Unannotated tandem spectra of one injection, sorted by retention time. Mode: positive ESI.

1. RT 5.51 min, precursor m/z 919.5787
633.3647:100 639.3825:85 634.3699:69 405.1582:47 313.1765:45 353.1654:38 331.1849:37 309.2014:31 345.1665:31 501.2487:30 347.1624:29 343.1735:28 638.3383:27 363.1304:26 144.9991:26 211.0635:25 349.1591:25 325.1263:23

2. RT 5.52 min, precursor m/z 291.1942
291.1942:100 289.1541:24 233.0890:2 160.1322:1

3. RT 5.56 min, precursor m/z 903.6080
331.1843:100 617.3994:58 313.1760:37 229.0778:36 618.4053:29 332.1897:22 217.0796:19 257.1100:14 619.4085:14 245.1084:13 501.2452:12 615.3426:11 622.3762:11 314.1815:10 326.1771:10 613.3915:10 621.3734:9 331.2400:9

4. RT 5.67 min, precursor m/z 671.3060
671.3060:100 593.2714:21 669.2961:16 331.1841:13 595.2657:12 327.1741:12 668.3574:11 609.2647:11 622.2601:10 283.0681:10 531.2568:10 183.0319:9 511.2325:9 385.2769:9 639.2951:9 549.0464:9 463.7266:8 572.7594:8

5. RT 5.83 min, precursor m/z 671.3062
671.3070:100 593.2742:28 653.2960:19 594.2772:10 621.2682:9 595.2819:7 654.2983:7 507.2398:4 622.2679:3 565.2383:3 561.2430:3 461.2222:3 594.2164:3 508.2320:2 612.2897:2 534.2336:2 610.2732:2 549.2428:2

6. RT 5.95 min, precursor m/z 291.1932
291.1928:100 289.1534:18 238.1047:4 154.9950:4 261.1738:4 149.0275:4 203.1166:4 251.0695:4 178.9886:4 258.1751:4 160.1350:3 221.1962:3 189.1268:3 145.0958:3 139.1524:3 232.9306:3 90.9734:3 144.1002:3

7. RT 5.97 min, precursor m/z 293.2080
293.2097:100 291.1930:69 153.0659:5 249.1195:5 254.8981:5 183.1424:5 140.1073:4 158.9715:4 226.9515:4 238.1600:4 273.2235:4 163.0738:4 232.0233:4 175.0801:4 275.1136:3 273.0854:3 137.0195:3 135.1204:3

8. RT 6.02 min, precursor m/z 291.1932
291.1928:100 289.1560:24 224.9239:8 232.0053:7 274.0402:6 252.0307:6 156.1072:6 146.1142:6 159.1181:6 266.9828:5 137.9671:5 260.1490:5 181.1173:5 110.9641:5 158.9625:5 107.0864:5 195.1410:5 233.0919:5

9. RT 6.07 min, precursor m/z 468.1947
468.1945:100 432.2194:97 433.2214:31 404.2200:19 434.2191:12 435.2346:9 436.2065:6 436.2414:4 371.1827:4 466.1866:4 306.1923:3 466.5428:3 432.4984:3 254.0695:3 308.1688:2 262.9363:2 433.1331:2 438.0554:2

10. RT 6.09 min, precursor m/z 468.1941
432.2193:100 468.1946:68 433.2229:18 434.2194:9 404.2303:7 306.1863:4 397.2547:4 423.0319:3 426.0665:3 319.2168:3 399.3042:3 235.0831:3 399.2684:3 357.9661:3 405.2276:3 271.1286:3 447.0023:3 407.0811:2

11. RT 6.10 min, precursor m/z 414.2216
414.2202:100 378.2457:71 360.2336:32 379.2515:20 182.0630:14 380.2500:14 126.0386:14 177.0634:13 361.2443:12 171.0610:11 392.8676:11 346.2064:10 282.1715:9 125.0435:9 153.0609:9 169.0883:9 391.8860:9 145.0574:9

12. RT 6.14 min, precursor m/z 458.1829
422.2062:100 458.1814:68 424.2026:28 425.2115:20 423.2067:17 456.1579:12 420.2006:11 355.0872:10 278.0575:10 320.8829:9 326.2134:9 433.1243:8 170.9567:8 400.1117:8 375.2916:8 327.1614:7 350.7239:7 140.0412:7

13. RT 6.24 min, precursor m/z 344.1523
272.1983:100 308.1758:91 273.2011:17 310.1733:16 309.1757:16 344.1503:14 306.1618:3 340.1888:2 334.3771:2 163.0533:2 159.0375:2 237.2086:2 274.2072:2 273.0916:2 299.1385:2 245.1176:2 264.2673:2 271.1054:2

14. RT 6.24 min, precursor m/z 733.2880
733.2875:100 655.2503:40 715.2826:25 701.2571:19 656.2690:17 716.2823:14 683.2475:11 645.2659:11 684.2575:11 523.2634:10 599.2299:10 687.2673:10 665.1860:9 418.1457:8 593.2705:8 673.2763:8 635.3203:8 602.2367:7

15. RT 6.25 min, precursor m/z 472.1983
436.2210:100 438.2210:43 472.1984:41 437.2237:40 434.1937:15 470.1701:13 150.0511:9 439.2231:6 147.1117:6 400.2413:5 271.1906:5 238.1106:5 434.2384:5 178.0870:4 397.8853:4 136.9821:4 424.0801:4 123.0373:4

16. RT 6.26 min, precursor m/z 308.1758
308.1751:100 272.1996:27 52.9880:9 150.1277:7 208.0247:7 273.2030:6 166.0892:6 188.0936:6 112.0822:6 227.0959:6 273.0589:5 152.9107:5 250.2232:5 306.1813:5 215.1780:5 283.7919:5 295.1931:5

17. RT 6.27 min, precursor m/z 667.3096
308.1761:100 344.1533:94 346.1499:54 310.1729:27 345.1564:20 272.1988:17 309.1790:16 347.1516:10 348.1466:8 311.1759:5 273.2025:3 274.2037:1 343.2245:1

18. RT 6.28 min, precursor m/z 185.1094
154.0914:100 163.0957:81 182.0467:70 148.9861:46 110.0685:44 101.9489:41 162.1677:41 145.0892:40 117.0562:37 167.0396:37 147.1172:35 95.0910:35 165.1012:35 174.1017:35 164.0359:34 172.1063:33 152.0334:32 153.0757:31

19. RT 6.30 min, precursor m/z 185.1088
145.0880:100 154.0915:91 98.1290:39 98.0009:38 163.0944:38 185.1101:37 156.0897:36 172.0986:34 166.1560:32 107.0884:32 150.0351:32 165.8304:32 165.0956:30 164.0372:29 96.9889:28 162.0892:28 178.9994:28 174.1044:26

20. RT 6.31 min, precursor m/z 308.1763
308.1766:100 286.1946:48 272.1994:27 251.1578:20 269.1680:19 288.1896:10 287.1982:8 233.1917:4 270.1700:4 306.1731:3 215.1811:3 273.2011:3 114.0909:3 185.1091:3 227.1579:3 252.1636:2 306.2076:2 171.0926:2

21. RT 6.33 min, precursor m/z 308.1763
308.1762:100 272.1989:39 269.1912:6 273.2002:5 306.1715:5 306.2153:2 97.9931:2 214.1435:2 215.1772:2 235.0254:1 229.1463:1 121.0981:1 156.0003:1 172.1222:1 254.8539:1 143.0605:1 201.8537:1 235.1353:1

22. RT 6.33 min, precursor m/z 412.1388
308.1739:100 346.1498:47 310.1709:43 309.1777:32 344.1519:31 396.2136:29 360.2336:28 397.2085:26 269.1922:16 328.1436:14 347.1543:14 311.1726:12 221.1225:11 335.1752:10 307.1839:10 334.1594:10 306.1155:9 209.0769:9

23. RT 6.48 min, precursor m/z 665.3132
344.1523:100 308.1752:99 346.1498:52 310.1711:34 272.1973:27 309.1789:15 345.1556:14 311.1740:8 347.1524:7 663.2405:7 273.2001:6 343.2180:3 346.2125:3 348.1432:3 342.1244:3 336.1195:3 141.0205:2 308.0546:2

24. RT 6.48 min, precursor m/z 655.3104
335.1257:100 655.3125:23 336.1304:14 595.2971:10 310.1786:7 308.1749:7 337.1297:6 344.1536:6 335.0539:4 109.1102:4 200.0818:4 346.1590:4 596.2947:3 445.7874:3 495.2363:3 638.1915:3 329.2016:3 338.1221:3

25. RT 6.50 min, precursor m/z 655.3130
335.1245:100 655.3102:89 336.1300:32 595.2908:28 344.1532:21 308.1758:14 535.2711:11 596.2901:10 273.2038:10 165.1237:8 188.0719:8 310.1692:8 346.1625:8 626.5425:7 333.2466:7 475.1454:7 628.2899:7 330.2144:7

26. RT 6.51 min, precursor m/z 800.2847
397.1997:100 477.1248:95 479.1241:68 344.1526:60 308.1751:53 346.1495:42 433.1353:34 309.1796:28 478.1270:27 435.1347:26 480.1245:26 345.1541:23 398.2065:19 348.1494:18 310.1682:15 272.1969:12 353.2093:11 436.1301:11

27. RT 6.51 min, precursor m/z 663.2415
308.1754:100 344.1515:68 346.1484:15 310.1728:13 345.1561:13 272.1988:12 309.1762:12 663.2389:11 336.1338:10 603.2014:6 343.2199:6 335.0767:4 511.2733:4 347.1551:4 185.1184:4 273.2014:4 661.5063:3 213.1223:3

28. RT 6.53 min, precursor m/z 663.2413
308.1742:100 344.1523:80 345.1573:39 272.1997:25 346.1494:21 310.1764:18 663.2358:14 309.1835:11 347.1495:8 189.1022:7 322.1714:6 577.2073:6 372.2301:5 434.1316:5 516.3168:5 596.3951:5 395.2657:5 147.8127:5

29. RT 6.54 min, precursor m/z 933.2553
397.1985:100 479.1210:78 477.1243:44 480.1233:36 435.1316:26 474.1962:26 433.1379:25 478.1261:21 308.1707:14 398.1997:13 313.1842:12 478.1791:12 861.4178:10 434.1458:10 475.1495:10 346.1421:9 482.1293:9 423.1177:9

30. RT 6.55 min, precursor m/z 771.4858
771.4849:100 245.1458:12 322.1762:11 324.1725:10 325.1361:9 449.0707:9 251.1578:9 269.1788:8 469.1727:8 185.1141:8 311.2036:8 529.2632:8 231.0723:8 477.1357:7 56.0667:7 479.1255:7 434.2063:7 158.0652:7

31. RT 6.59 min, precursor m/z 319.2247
319.2247:100 286.1952:78 269.1661:47 267.1501:38 251.1547:37 185.1083:20 233.1931:18 249.1429:18 225.1389:16 135.1154:14 215.1797:14 275.1961:13 284.1794:12 123.1178:11 231.1742:11 227.1551:11 268.1591:10 137.0954:10

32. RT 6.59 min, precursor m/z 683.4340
683.4316:100 325.1812:8 404.2630:7 326.1634:6 287.0974:6 208.1023:6 505.2248:6 367.2419:5 363.2467:5 397.1966:5 136.0822:5 492.1448:5 331.2150:5 140.9661:5 361.1853:5 507.1592:5 165.0802:5 171.0609:5

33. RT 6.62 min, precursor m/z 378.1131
342.1368:100 344.1342:48 306.1601:36 343.1383:18 308.1593:9 307.1629:6 378.1111:6 345.1364:5 270.1845:4 275.1988:3 309.1586:2 301.1381:2 346.1327:2 151.1097:2 276.2056:1 375.2423:1 271.1844:1 340.1084:1

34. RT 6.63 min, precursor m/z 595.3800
595.3805:100 235.1358:13 239.0940:9 238.1815:8 309.1138:8 378.1114:8 516.2808:8 452.1974:7 409.0794:7 510.2792:7 367.6748:7 384.1900:7 406.1782:7 532.7812:7 286.1472:7 232.0476:6 436.4156:6 186.0873:6

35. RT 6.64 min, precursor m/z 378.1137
342.1370:100 306.1595:44 344.1342:39 343.1413:14 308.1573:14 307.1653:8 345.1366:7 378.1134:4 270.1823:2 346.1308:2 271.1924:2

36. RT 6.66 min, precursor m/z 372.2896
372.2883:100 105.0691:39 190.1617:19 148.0792:15 286.2130:15 122.0987:14 288.2321:12 190.1082:10 354.2794:10 264.1870:10 358.1511:9 356.1325:8 303.1317:8 236.0701:8 308.1876:8 321.1557:8 125.0993:7 304.2798:7

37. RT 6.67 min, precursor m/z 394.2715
394.2719:100 319.2253:17 351.1648:8 369.1615:5 392.1153:3 358.1036:3 167.1017:3 216.9840:3 357.2329:3 229.0803:3 172.9930:3 297.0673:3 159.0781:3 105.0674:3 264.0934:3 303.1909:3 333.1709:3 353.1593:3

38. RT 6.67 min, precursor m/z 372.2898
372.2896:100 358.1349:16 122.0964:16 105.0702:15 286.2188:15 106.0756:14 190.1613:12 335.1829:11 109.1061:11 305.1208:10 133.1085:9 302.2103:9 320.1723:9 197.0140:9 356.7365:9 357.2178:8 306.1742:8 313.2925:8

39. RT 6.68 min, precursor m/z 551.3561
551.3563:100 227.1264:5 321.9328:4 158.9677:4 505.2213:4 258.2908:4 371.1143:4 156.0775:4 460.7152:4 475.1635:4 127.0570:4 288.9286:4 195.1106:4 528.6510:4 465.2494:4 127.0368:4 162.9369:4 194.9355:4

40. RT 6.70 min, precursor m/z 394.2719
394.2711:100 319.2282:24 271.1551:12 369.1737:10 349.1438:7 175.1066:7 121.1025:7 182.9918:7 211.0328:6 211.0646:6 123.1127:6 199.0613:6 281.0931:6 289.2838:6 349.2614:6 244.1345:6 392.2365:6 135.0812:6

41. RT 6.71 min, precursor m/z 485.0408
447.0684:100 449.0629:83 483.0431:70 485.0403:67 448.0677:25 451.0573:25 450.0675:16 358.1253:13 359.2115:10 344.1565:8 188.0541:8 272.8847:8 419.1478:7 128.0681:7 416.9341:7 237.9542:6 268.1378:6 436.2408:6

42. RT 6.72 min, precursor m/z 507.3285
507.3281:100 505.3902:6 474.2487:5 214.0850:5 288.1842:4 272.1914:4 248.0869:4 399.6900:4 155.0668:4 498.1900:4 422.2339:4 450.1933:3 461.8085:3 235.1289:3 492.2507:3 215.1696:3 479.0969:3 211.0700:3

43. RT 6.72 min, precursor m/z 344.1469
308.1732:100 310.1731:30 309.1754:13 272.1958:13 306.1613:9 342.1374:6 229.0677:6 342.2051:5 140.1496:5 342.2368:5 164.0130:5 243.1772:5 227.0900:5 344.1460:5 279.2261:4

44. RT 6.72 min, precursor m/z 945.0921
483.0436:100 485.0404:87 447.0657:80 449.0633:72 487.0383:32 486.0485:20 448.0692:19 484.0469:18 450.0676:17 451.0600:13 488.0408:9 426.0861:5 389.1078:5 452.0663:4 486.1541:4 485.1433:4 427.0772:3 188.0417:3

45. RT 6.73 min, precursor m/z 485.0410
447.0667:100 449.0615:95 485.0393:86 483.0421:48 448.0689:47 451.0640:21 450.0678:15 188.0537:12 447.1296:11 143.0264:10 209.1110:8 359.2023:8 339.1214:7 360.2080:7 146.0442:6 432.7266:6 240.0339:6 416.2106:6

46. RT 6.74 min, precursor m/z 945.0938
483.0442:100 485.0403:89 447.0680:87 449.0658:56 487.0404:29 484.0487:23 448.0725:22 486.0418:15 451.0605:10 488.0391:8 389.1134:8 450.0697:8 206.9935:5 425.0907:5 427.0807:5 487.0974:4 400.7528:4 488.1532:4

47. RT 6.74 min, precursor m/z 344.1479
308.1728:100 310.1707:29 309.1815:26 272.1963:13 342.1298:12 306.1798:10 311.1620:6 307.9179:6 257.1078:6 257.8743:6 315.2356:6 341.2689:6 311.1853:5 193.1494:5 124.0372:5 230.2499:5 307.1662:5 265.1286:5

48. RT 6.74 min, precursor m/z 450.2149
322.1682:100 286.1930:70 324.1674:48 288.1921:29 129.0541:29 129.0001:21 269.1669:20 323.1716:18 287.1936:16 432.1614:16 163.9954:15 271.1620:14 250.2202:14 430.1706:12 433.1529:11 146.0297:11 325.1720:11 289.1900:11

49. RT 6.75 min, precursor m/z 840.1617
483.0439:100 485.0423:88 447.0667:79 449.0612:41 487.0379:23 484.0437:19 448.0741:16 486.0432:12 375.2421:12 450.0615:9 488.0445:9 238.0388:8 400.2270:6 451.0530:6 226.9566:6 342.1371:5 306.1532:5 391.0926:5

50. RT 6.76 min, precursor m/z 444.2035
408.2281:100 444.2061:32 409.2305:24 410.2261:24 411.2230:12 308.1721:7 316.1826:6 372.2509:6 430.1720:6 210.0968:5 362.7986:5 288.1945:5 292.2224:5 325.1866:5 310.1786:4 368.1177:4 394.1904:4 368.2284:4

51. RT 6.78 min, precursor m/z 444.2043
408.2290:100 444.2047:34 410.2252:34 409.2308:21 308.1737:6 411.2302:4 372.2528:4 430.1759:2 346.1533:2 373.2513:1 442.3144:1 315.1844:1 193.1305:1 252.9700:1 360.9285:1 411.4865:1 322.1718:1 291.2300:1

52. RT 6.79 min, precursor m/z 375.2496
375.2504:100 342.1378:47 306.1611:25 343.1399:8 263.1947:7 292.1682:7 309.2016:7 344.1397:6 373.2867:6 266.1282:6 307.1576:6 133.1014:6 269.1400:6 270.1793:5 202.9722:5 321.1937:5 291.2946:5 251.2383:5

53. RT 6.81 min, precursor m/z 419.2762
419.2781:100 286.1906:11 322.1711:9 353.1992:8 269.1637:7 293.1283:6 319.2258:5 100.0775:4 338.2430:4 251.1509:3 112.0528:3 222.0913:3 133.0968:3 351.0489:3 344.2062:3 350.8811:3 384.6586:2 320.2211:2

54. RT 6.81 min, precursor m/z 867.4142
408.2285:100 444.2058:84 446.2015:70 410.2261:35 409.2306:19 445.2084:16 447.2062:13 372.2531:12 411.2313:10 448.2021:9 308.1769:6 449.2010:4 373.2520:3 310.1696:3 393.2073:3 255.1081:2 689.4587:2 125.8908:2

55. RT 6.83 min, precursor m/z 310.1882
274.2131:100 310.1880:47 275.2149:14 217.1241:9 151.9989:8 200.8592:8 111.1128:8 308.1754:8 183.0964:7 209.0966:7 163.1474:7

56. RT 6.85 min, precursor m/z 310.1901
274.2147:100 310.1898:27 275.2210:18 308.1790:5 224.1598:3 258.0499:3 252.1658:3 229.0673:3 235.1343:2 296.1132:2 95.0811:2 308.2669:2 158.0799:2 183.1016:2 258.1394:2 159.9094:2 250.9032:2 175.1508:2

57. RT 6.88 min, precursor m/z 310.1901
274.2141:100 310.1914:35 275.2175:10 293.2439:7 294.0044:5 271.2039:4 157.0385:4 161.0923:4 179.1378:4 291.2195:4 220.9003:4 244.8873:4 291.2569:4 234.1107:4 253.8030:4 308.1854:4 163.0382:3 201.1190:3

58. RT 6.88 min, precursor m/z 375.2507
375.2498:100 306.1613:43 342.1305:39 353.1977:11 373.2956:11 329.2510:10 272.0240:9 209.1170:9 252.9698:9 96.0873:8 258.1847:8 245.1770:8 310.1958:8 373.2638:8 259.1866:8 279.0575:8 335.1895:8 340.1634:7

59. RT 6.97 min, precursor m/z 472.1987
436.2220:100 472.1988:95 151.0373:46 470.1505:43 308.1760:39 437.2226:36 434.1865:36 432.1774:35 438.2205:28 344.1509:19 346.1515:17 310.1747:15 345.1570:13 107.0479:12 469.1485:12 470.2219:11 435.1917:10 435.1630:9

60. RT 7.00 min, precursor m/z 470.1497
468.1511:100 470.1472:85 432.1751:78 436.2224:70 434.1749:44 308.1748:26 396.1914:21 433.1748:20 344.1556:19 450.1589:19 413.1944:18 412.1909:17 435.1761:16 436.1743:16 151.0364:15 310.1710:12 204.0445:12 467.1743:11

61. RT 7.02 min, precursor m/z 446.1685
446.1701:100 408.2268:29 410.1913:22 182.0636:18 210.0587:18 409.2295:17 374.2102:15 169.0545:13 238.0927:13 412.1936:12 252.1084:12 411.1953:11 168.0457:9 286.1979:8 129.0591:8 171.0507:7 382.2616:7 126.0359:7

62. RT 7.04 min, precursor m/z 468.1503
468.1515:100 432.1745:42 434.1723:14 433.1735:11 436.2244:5 412.1875:5 397.2010:4 448.1677:4 396.1973:4 449.1797:3 466.5332:3 151.0405:2 225.0771:2 394.1999:2 152.0531:2 344.1522:2 410.1882:2 428.2057:2

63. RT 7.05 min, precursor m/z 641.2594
641.2568:100 563.2276:56 623.2585:16 564.2309:14 639.4077:12 605.2404:12 587.5824:12 553.2356:11 496.2201:11 548.2311:11 536.2417:10 325.1795:10 498.6615:10 595.2832:10 123.0839:9 247.1132:9 582.2443:9 561.2438:9

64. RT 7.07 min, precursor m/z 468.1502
468.1511:100 432.1742:47 434.1733:16 433.1799:10 396.1982:6 435.1759:6 412.1859:4 466.5334:3 436.2229:3 448.1578:3 273.0774:3 466.1797:2 204.0431:2 151.0351:2 436.1827:2 251.2033:2 414.2281:2 449.1657:2

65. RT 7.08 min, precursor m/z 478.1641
442.1895:100 444.1874:73 443.1979:31 478.1674:28 406.2133:20 446.1795:14 322.1681:14 445.1807:13 438.2314:12 407.2161:11 416.1585:10 123.0463:10 95.0838:9 151.0351:9 392.1778:9 442.8004:9 431.1513:8 290.2152:8

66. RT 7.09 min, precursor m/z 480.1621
442.1895:100 444.1882:61 478.1663:37 480.1630:35 286.1922:31 443.1934:30 445.1881:28 406.2113:19 356.1310:13 446.1837:12 288.1945:11 123.0419:10 439.2184:10 342.1360:9 447.1948:8 399.2189:8 408.2182:8 444.0367:7

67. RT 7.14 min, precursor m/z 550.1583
471.1895:100 378.1820:68 550.1638:53 416.1512:48 414.1558:42 473.1864:37 514.1794:29 415.1571:28 380.1798:24 435.2110:22 472.1795:21 342.2091:21 122.0583:19 470.1858:18 297.2539:17 390.2214:14 434.2044:14 516.1733:13

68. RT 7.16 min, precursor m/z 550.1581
471.1898:100 378.1813:73 473.1905:67 414.1584:53 550.1574:44 416.1534:39 514.1802:36 379.1819:34 470.1811:32 472.1898:30 342.2075:25 515.1861:23 390.2273:23 435.2128:22 380.1767:20 516.1805:19 474.1891:19 415.1613:18

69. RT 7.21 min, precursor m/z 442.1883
406.2119:100 370.2352:62 442.1872:43 407.2148:39 408.2119:25 371.2336:21 440.2364:16 151.0420:14 403.2690:13 409.2198:12 312.1852:10 439.2426:10 311.1964:7 139.0352:6 313.1912:6 305.1439:5 292.2013:5 292.1265:5

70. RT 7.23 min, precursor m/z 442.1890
406.2124:100 407.2160:25 408.2097:21 442.1883:21 370.2349:4 409.2133:3 151.0386:2 371.2371:1 139.0354:1 440.2372:1 312.1894:1

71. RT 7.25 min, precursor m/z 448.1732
408.2095:100 409.2107:52 407.2145:47 446.1828:35 410.2135:16 445.1900:12 412.1903:10 139.0359:7 370.2372:6 182.0594:5 168.0533:4 286.1959:4 445.2476:4 406.2093:4 446.4172:4 374.2154:4 446.2574:3 210.0590:3

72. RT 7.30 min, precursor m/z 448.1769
408.2095:100 409.2137:68 448.1737:47 446.1743:42 407.2158:37 410.2036:19 412.1993:14 210.0574:13 182.0614:11 411.1938:10 445.1903:7 370.2365:6 376.2213:6 322.1676:6 372.2399:5 392.1699:4 238.0854:4 371.2410:4

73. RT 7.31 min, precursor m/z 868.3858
444.1870:100 408.2105:85 406.2129:62 442.1886:33 407.2161:31 446.1848:28 445.1883:28 409.2132:25 443.1913:16 370.2371:11 447.1850:10 371.2433:7 452.2025:6 410.2162:5 454.1837:3 416.2280:3 567.2526:3 439.9260:3

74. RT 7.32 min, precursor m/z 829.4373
442.1924:100 410.2431:99 406.2108:88 374.2679:70 412.2399:48 408.2086:42 444.1852:42 443.1925:35 411.2448:30 370.2370:27 407.2159:19 375.2749:14 413.2500:13 355.1327:9 332.2737:9 827.4933:9 587.7561:9 712.2248:8

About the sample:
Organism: Cyanobacteria
Acquired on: maXis
Preparation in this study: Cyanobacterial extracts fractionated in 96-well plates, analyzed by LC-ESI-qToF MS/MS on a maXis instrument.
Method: LC-ESI-qToF MS/MS, maXis
Study: Cyanobacteria
